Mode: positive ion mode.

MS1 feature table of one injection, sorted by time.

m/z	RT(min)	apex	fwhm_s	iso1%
229.972	4.95	2.4e1	7	-
706.126	4.98	2.2e1	8	-
154.967	4.98	1.8e1	4	-
1202.035	5.00	3.0e1	4	-
112.016	5.08	2.7e1	5	-
382.840	5.10	1.2e1	13	-
539.101	5.13	2.6e1	5	-
185.922	5.13	2.2e1	20	-
153.128	5.13	8.1e0	8	-
339.059	5.17	2.4e1	7	-
118.962	5.17	1.1e1	9	-
100.959	5.19	2.4e1	16	-
159.965	5.19	1.5e1	10	-
147.942	5.20	2.0e1	17	-
153.958	5.22	2.1e1	47	-
184.925	5.24	1.7e1	10	-
281.051	5.24	1.6e1	7	-
306.887	5.24	1.4e1	6	-
391.267	5.24	1.2e1	11	-
177.051	5.24	9.1e0	9	-
119.960	5.25	2.3e1	19	-
155.001	5.25	1.7e1	22	-
149.936	5.25	1.5e1	6	-
134.061	5.25	1.5e1	13	-
124.961	5.25	1.3e1	11	-
381.836	5.25	7.1e0	6	-
185.982	5.27	2.7e1	11	-
153.124	5.27	1.2e1	9	-
142.958	5.27	1.2e1	9	-
183.924	5.27	9.2e0	12	-
145.050	5.27	4.1e0	10	-
116.965	5.29	1.5e1	9	-
353.001	5.29	1.0e1	6	-
184.921	5.30	1.2e1	8	-
127.037	5.32	2.2e1	12	-
189.929	5.34	1.5e1	8	-
408.985	5.36	2.4e1	3	-
231.049	5.36	2.2e1	17	-
118.960	5.36	1.5e1	9	-
108.514	5.36	1.3e1	17	-
109.028	5.36	1.3e1	6	-
142.989	5.37	2.6e1	10	-
126.967	5.37	1.5e1	16	-
178.991	5.39	2.6e1	9	-
108.963	5.39	2.2e1	12	-
184.927	5.39	1.8e1	10	-
182.962	5.41	3.0e1	29	-
152.069	5.41	1.0e1	11	-
108.960	5.42	3.1e1	15	-
116.970	5.42	1.4e1	8	-
380.837	5.42	1.1e1	11	-
391.279	5.42	1.1e1	5	-
128.034	5.42	9.5e0	10	-
615.114	5.44	3.4e1	8	-
128.952	5.44	3.0e1	27	-
541.184	5.46	3.0e1	5	-
146.060	5.46	1.2e1	6	-
130.967	5.47	3.2e1	60	-
178.994	5.47	2.4e1	10	-
281.050	5.47	1.6e1	15	-
108.515	5.47	1.5e1	39	-
304.848	5.49	1.6e1	9	-
267.897	5.49	1.4e1	15	-
146.960	5.49	6.1e0	6	-
159.963	5.54	1.1e1	15	-
875.301	5.54	9.1e0	5	-
156.007	5.54	6.1e0	9	-
854.367	5.56	3.2e1	5	-
157.999	5.58	2.3e1	23	-
153.124	5.58	1.3e1	13	-
144.961	5.58	1.0e1	7	-
339.054	5.59	1.8e1	13	-
245.884	5.59	9.8e0	6	-
209.155	5.59	7.1e0	6	-
155.005	5.61	1.2e1	14	-
211.431	5.61	8.1e0	9	-
106.906	5.61	8.1e0	6	-
109.967	5.63	2.0e1	27	-
116.967	5.63	1.7e1	6	-
155.967	5.63	1.5e1	10	-
152.069	5.63	8.1e0	13	-
165.980	5.63	7.1e0	10	-
231.049	5.63	5.1e0	9	-
457.213	5.65	2.0e1	11	-
142.962	5.65	1.7e1	7	-
114.036	5.65	1.3e1	18	-
267.893	5.65	1.2e1	8	-
268.904	5.65	6.1e0	13	-
263.896	5.65	5.1e0	5	-
142.993	5.66	2.5e1	4	-
189.922	5.68	1.0e1	14	-
130.061	5.70	1.8e1	10	-
383.832	5.70	1.0e1	7	-
182.959	5.71	2.8e1	7	-
124.960	5.71	1.7e1	5	-
236.164	5.71	1.1e1	21	-
135.969	5.73	2.1e1	28	-
477.188	5.73	1.7e1	8	-
102.092	5.73	1.1e1	15	-
128.030	5.73	9.5e0	6	-
